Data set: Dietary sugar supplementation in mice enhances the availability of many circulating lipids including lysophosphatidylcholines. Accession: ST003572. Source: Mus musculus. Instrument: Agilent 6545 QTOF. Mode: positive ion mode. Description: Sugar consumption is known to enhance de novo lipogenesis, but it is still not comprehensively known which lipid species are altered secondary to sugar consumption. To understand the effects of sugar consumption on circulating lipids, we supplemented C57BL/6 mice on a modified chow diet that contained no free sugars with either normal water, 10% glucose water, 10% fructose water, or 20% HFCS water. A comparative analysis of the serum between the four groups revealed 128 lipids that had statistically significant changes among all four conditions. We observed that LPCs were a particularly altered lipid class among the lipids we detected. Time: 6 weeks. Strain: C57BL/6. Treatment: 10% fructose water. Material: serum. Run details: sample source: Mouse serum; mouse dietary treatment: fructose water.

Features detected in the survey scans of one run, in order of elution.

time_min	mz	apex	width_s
17.18	656.5	3.5e2	2
17.19	992.6	4.9e2	11
17.19	605.6	4.2e2	4
17.20	941.6	1.7e3	11
17.20	914.5	9.5e2	11
17.20	926.6	5.2e2	11
17.20	616.5	3.9e2	25
17.20	746.5	1.7e3	5
17.20	821.6	8.7e2	8
17.20	882.6	4.8e2	9
17.20	1055.5	4.3e2	10
17.22	915.5	5.3e2	12
17.23	744.6	1.6e3	4
17.23	634.5	5.5e2	4
17.23	824.5	4.5e2	7
17.23	807.1	4.0e2	5
17.23	716.4	3.7e2	9
17.24	242.9	3.8e2	4
17.25	746.6	3.4e2	5
17.26	694.5	9.9e2	6
17.26	547.4	8.6e2	5
17.27	744.6	2.0e3	2
17.27	708.5	6.4e2	6
17.27	569.4	4.8e2	3
17.27	660.5	3.5e2	35
17.28	772.5	9.5e2	9
17.29	820.1	1.0e3	4
17.29	819.6	7.7e2	5
17.29	918.5	7.7e2	7
17.29	650.6	5.8e2	4
17.30	867.5	2.2e3	9
17.30	840.5	1.2e3	9
17.30	583.5	6.8e2	6
17.30	665.6	5.4e2	13
17.30	1200.4	4.0e2	11
17.30	936.6	3.4e2	2
17.30	750.5	2.0e3	9
17.30	582.5	1.1e3	6
17.30	980.5	8.0e2	10
17.30	818.6	6.3e2	9
17.30	580.5	4.2e2	4
17.31	800.5	6.7e2	10
17.31	1617.2	3.6e2	4
17.33	1199.9	5.3e2	6
17.33	779.6	4.8e2	6
17.34	804.6	7.4e2	8
17.34	1199.4	4.4e2	6
17.34	819.6	4.0e2	6
17.34	919.5	3.5e2	7
17.34	771.6	2.6e3	7
17.34	799.5	2.0e3	9
17.34	958.5	1.2e3	10
17.34	770.6	1.1e3	11
17.34	1196.9	7.7e2	4
17.34	1205.9	5.3e2	5
17.34	1196.4	5.2e2	6
17.34	1205.3	5.2e2	6
17.34	1192.3	5.0e2	4
17.34	1191.8	4.0e2	5
17.34	1204.8	3.9e2	5
17.35	772.1	2.5e3	6
17.35	764.6	2.1e3	8
17.35	1542.7	1.1e3	5
17.35	1151.4	5.7e2	5
17.36	1151.9	7.5e2	5
17.36	788.6	4.5e2	5
17.36	1230.9	3.7e2	5
17.38	1545.2	7.2e2	7
17.38	757.6	5.6e2	15
17.38	1611.1	3.7e2	4
17.39	798.6	1.3e3	12
17.39	687.6	4.9e2	4
17.39	805.6	4.5e2	7
17.39	1250.8	3.6e2	4
17.40	184.1	1.3e3	15
17.40	673.5	7.1e2	6
17.40	1567.2	4.6e2	3
17.40	1176.9	4.4e2	5
17.40	1221.9	3.9e2	2
17.41	1187.9	1.9e3	4
17.41	796.6	1.5e3	5
17.41	1187.4	1.4e3	4
17.41	1568.2	8.4e2	5
17.41	1567.7	5.8e2	4
17.42	797.1	1.3e3	5
17.42	726.5	7.5e2	6
17.42	1176.4	4.4e2	4
17.43	1592.2	2.3e3	5
17.43	1592.7	6.4e2	4
17.43	700.5	6.4e2	6
17.43	890.5	5.1e2	7
17.43	814.5	4.4e2	7
17.43	1200.9	4.1e2	7
17.43	1230.4	4.1e2	6
17.43	744.6	3.8e2	5
17.44	792.6	2.3e3	6
17.44	1212.4	1.3e3	5
17.44	1201.9	5.3e2	4
17.44	1546.2	5.1e2	12
17.44	1201.4	5.1e2	4
17.44	1617.2	4.3e2	4
17.44	528.4	3.5e2	12
17.44	1212.9	2.0e3	5
17.44	900.6	1.9e3	7
17.44	1213.4	1.7e3	5
17.44	1617.7	5.8e2	3
17.45	848.6	2.4e3	4
17.45	1618.2	1.1e3	4
17.45	917.6	8.0e2	6
17.46	833.1	2.6e3	6
17.46	1642.2	1.6e3	4
17.46	1237.9	1.5e3	4
17.46	1238.4	1.4e3	5
17.46	1237.4	1.0e3	4
17.46	752.6	5.2e2	11
17.46	1642.7	3.9e2	3
17.47	1008.5	8.1e2	7
17.47	1226.4	7.4e2	4
17.47	1226.9	6.4e2	5
17.47	1225.9	5.0e2	5
17.47	1214.4	4.3e2	6
17.47	1632.2	3.5e2	3
17.48	821.6	1.3e3	7
17.48	530.4	8.9e2	6
17.48	1225.4	4.2e2	6
17.49	1596.2	1.6e3	6
17.49	550.6	1.3e3	8
17.49	822.1	1.2e3	5
17.49	1574.5	4.7e2	5
17.49	1574.1	4.2e2	7
17.49	1180.7	3.8e2	7
17.49	586.5	3.7e2	8
17.50	1485.9	9.0e2	7
17.50	869.7	7.8e2	10
17.50	1169.2	4.6e2	6
17.54	854.6	9.9e2	8
17.54	742.5	7.3e2	5
17.54	742.0	6.5e2	6
17.54	1179.7	4.4e2	4
17.54	774.9	3.7e2	5
17.54	868.7	1.2e3	8
17.54	858.6	9.6e2	9
17.54	1180.2	5.5e2	6
17.54	848.6	4.4e2	3
17.54	1168.7	4.3e2	8
17.55	445.4	2.7e3	6
17.55	1456.9	2.4e3	6
17.55	594.5	5.5e2	5
17.55	775.4	3.6e2	3
17.56	1478.9	1.4e3	7
17.56	809.7	7.3e2	3
17.56	429.4	4.6e2	26
17.60	821.1	1.0e3	11
17.61	492.4	7.8e2	6
17.62	820.6	1.2e3	8
17.62	845.7	4.1e2	16
17.63	785.1	5.7e2	5
17.63	750.6	2.1e3	4
17.63	1546.2	5.2e2	9
17.63	718.5	4.4e2	7
17.64	798.6	8.1e2	3
17.64	710.6	5.5e2	5
17.64	1618.2	5.0e2	8
17.64	1607.2	4.2e2	3
17.65	1213.9	9.5e2	8
17.65	1214.4	7.6e2	8
17.65	1213.4	5.9e2	8
17.65	1188.4	4.3e2	8
17.66	750.6	2.4e3	4
17.66	1201.4	2.0e3	7
17.66	1536.2	6.1e2	4
17.66	831.6	3.9e2	10
17.66	908.6	3.7e2	13
17.66	1606.7	3.6e2	6
17.67	798.1	1.7e3	8
17.67	1547.2	6.1e2	6
17.67	1190.9	4.9e2	5
17.67	1243.9	4.7e2	5
17.68	984.5	1.1e3	12
17.68	1594.7	7.3e2	6
17.68	826.6	7.2e2	14
17.68	1235.9	4.7e2	6
17.68	1215.4	4.1e2	3
17.68	752.6	3.8e2	7
17.68	797.6	1.8e3	7
17.68	1236.4	4.6e2	5
17.69	796.1	6.0e2	17
17.69	1244.4	4.7e2	7
17.69	1190.4	4.3e2	5
17.70	751.6	6.2e2	3
17.70	830.6	5.8e2	12
17.70	682.5	5.0e2	6
17.70	805.6	3.5e2	3
17.70	1235.4	3.5e2	5
17.71	790.6	1.5e3	3
17.71	1188.9	4.8e2	8
17.71	796.6	4.0e2	8
17.72	818.6	1.4e3	7
17.72	848.5	4.6e2	27
17.72	1244.9	4.0e2	5
